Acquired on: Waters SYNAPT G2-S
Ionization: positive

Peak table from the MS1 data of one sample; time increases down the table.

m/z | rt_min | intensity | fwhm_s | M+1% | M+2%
703.506 | 10.28 | 9.1e3 | 4 | 72 | -
312.326 | 10.28 | 6.4e2 | 7 | - | -
706.498 | 10.28 | 5.7e2 | 7 | - | -
512.415 | 10.28 | 5.6e2 | 14 | - | -
830.677 | 10.28 | 4.9e2 | 40 | - | -
789.641 | 10.28 | 4.4e2 | 18 | - | -
628.954 | 10.33 | 8.2e2 | 4 | - | -
522.596 | 10.33 | 6.8e2 | 75 | - | -
420.344 | 10.35 | 1.8e3 | 3 | 36 | -
419.315 | 10.35 | 8.8e2 | 9 | - | -
533.316 | 10.35 | 5.5e2 | 11 | - | -
457.271 | 10.36 | 9.7e3 | 15 | 29 | -
859.606 | 10.36 | 1.8e3 | 10 | 49 | 20
607.443 | 10.36 | 1.1e3 | 4 | - | -
523.338 | 10.36 | 8.0e2 | 11 | - | -
507.365 | 10.36 | 4.8e2 | 7 | - | -
875.579 | 10.38 | 5.6e2 | 13 | 41 | -
562.914 | 10.40 | 3.0e3 | 3 | 82 | -
462.292 | 10.40 | 6.4e2 | 31 | - | -
864.675 | 10.40 | 6.0e2 | 32 | - | -
817.676 | 10.40 | 5.2e2 | 9 | - | -
540.901 | 10.42 | 3.6e3 | 3 | 60 | -
1046.761 | 10.42 | 6.7e2 | 10 | 77 | -
606.467 | 10.43 | 2.8e3 | 8 | 69 | -
578.658 | 10.43 | 8.3e2 | 6 | - | -
598.454 | 10.43 | 5.6e2 | 5 | - | -
649.408 | 10.43 | 4.9e2 | 7 | - | -
614.485 | 10.43 | 4.1e2 | 7 | - | -
518.888 | 10.45 | 4.9e3 | 4 | - | -
686.202 | 10.45 | 1.3e3 | 12 | - | -
1036.771 | 10.45 | 1.2e3 | 3 | - | -
473.307 | 10.45 | 4.7e2 | 51 | - | -
597.954 | 10.45 | 4.2e2 | 11 | - | -
505.389 | 10.47 | 8.0e3 | 5 | 56 | -
496.876 | 10.47 | 5.5e3 | 5 | 57 | -
1002.730 | 10.47 | 1.4e3 | 7 | 41 | 26
466.534 | 10.47 | 1.1e3 | 7 | - | -
948.719 | 10.48 | 5.3e3 | 5 | - | -
474.862 | 10.48 | 2.8e3 | 5 | 40 | -
483.375 | 10.48 | 2.5e3 | 5 | - | -
1002.747 | 10.48 | 4.1e2 | 10 | - | -
904.695 | 10.51 | 7.8e3 | 4 | - | -
958.705 | 10.51 | 3.3e3 | 8 | 36 | 15
684.203 | 10.51 | 2.8e3 | 13 | 63 | -
817.665 | 10.51 | 1.3e3 | 15 | - | -
578.661 | 10.51 | 8.6e2 | 12 | - | -
859.611 | 10.51 | 7.9e2 | 11 | - | -
829.673 | 10.51 | 6.5e2 | 14 | 57 | -
814.601 | 10.51 | 5.7e2 | 15 | - | -
430.390 | 10.51 | 5.6e2 | 15 | - | -
687.200 | 10.51 | 5.3e2 | 13 | 55 | -
860.668 | 10.53 | 6.6e3 | 3 | 53 | 13
1003.739 | 10.53 | 5.9e2 | 7 | - | -
906.685 | 10.53 | 5.2e2 | 12 | - | -
556.445 | 10.53 | 4.7e2 | 11 | - | -
816.642 | 10.56 | 6.1e3 | 4 | 47 | 7
914.678 | 10.56 | 4.7e3 | 9 | 51 | 13
447.405 | 10.56 | 1.3e3 | 5 | - | -
505.183 | 10.56 | 9.3e2 | 35 | - | -
813.595 | 10.56 | 5.2e2 | 20 | - | -
772.613 | 10.58 | 5.1e3 | 5 | 44 | 18
843.697 | 10.58 | 5.8e2 | 8 | - | -
935.610 | 10.58 | 5.2e2 | 8 | - | -
579.663 | 10.58 | 5.0e2 | 11 | - | -
301.078 | 10.58 | 4.1e2 | 10 | - | -
689.483 | 10.60 | 5.9e2 | 13 | - | -
870.653 | 10.62 | 7.5e3 | 8 | 49 | 14
728.587 | 10.62 | 4.3e3 | 4 | - | -
818.609 | 10.62 | 5.0e2 | 46 | - | -
684.563 | 10.63 | 3.3e3 | 4 | - | -
891.581 | 10.63 | 1.1e3 | 7 | - | -
442.302 | 10.63 | 9.7e2 | 5 | - | -
645.453 | 10.63 | 5.7e2 | 7 | - | -
770.555 | 10.63 | 5.0e2 | 8 | - | -
686.563 | 10.63 | 4.4e2 | 5 | - | -
640.537 | 10.65 | 2.6e3 | 4 | - | -
612.557 | 10.65 | 1.4e3 | 5 | 36 | -
689.488 | 10.67 | 7.3e2 | 13 | - | -
816.654 | 10.67 | 5.0e2 | 10 | - | -
596.509 | 10.68 | 2.1e3 | 4 | - | -
847.556 | 10.68 | 1.4e3 | 9 | 41 | 23
911.660 | 10.68 | 7.0e2 | 9 | - | -
804.539 | 10.68 | 6.0e2 | 10 | - | -
489.282 | 10.68 | 5.6e2 | 8 | - | -
552.484 | 10.70 | 1.6e3 | 4 | - | -
813.605 | 10.70 | 5.2e2 | 34 | - | -
831.582 | 10.70 | 4.9e2 | 12 | - | -
635.488 | 10.72 | 3.2e3 | 9 | 61 | -
508.456 | 10.72 | 1.4e3 | 7 | 45 | -
447.404 | 10.72 | 1.3e3 | 3 | - | -
828.635 | 10.72 | 1.1e3 | 10 | - | -
610.184 | 10.74 | 4.9e3 | 8 | 59 | 43
803.527 | 10.74 | 1.8e3 | 8 | 36 | -
787.555 | 10.74 | 7.7e2 | 9 | - | -
603.524 | 10.74 | 5.3e2 | 7 | - | -
869.689 | 10.74 | 4.2e2 | 15 | - | -
759.502 | 10.75 | 2.0e3 | 10 | 67 | 31
743.529 | 10.75 | 1.3e3 | 7 | 47 | -
506.316 | 10.75 | 8.1e2 | 145 | - | -
455.349 | 10.75 | 8.0e2 | 5 | - | -
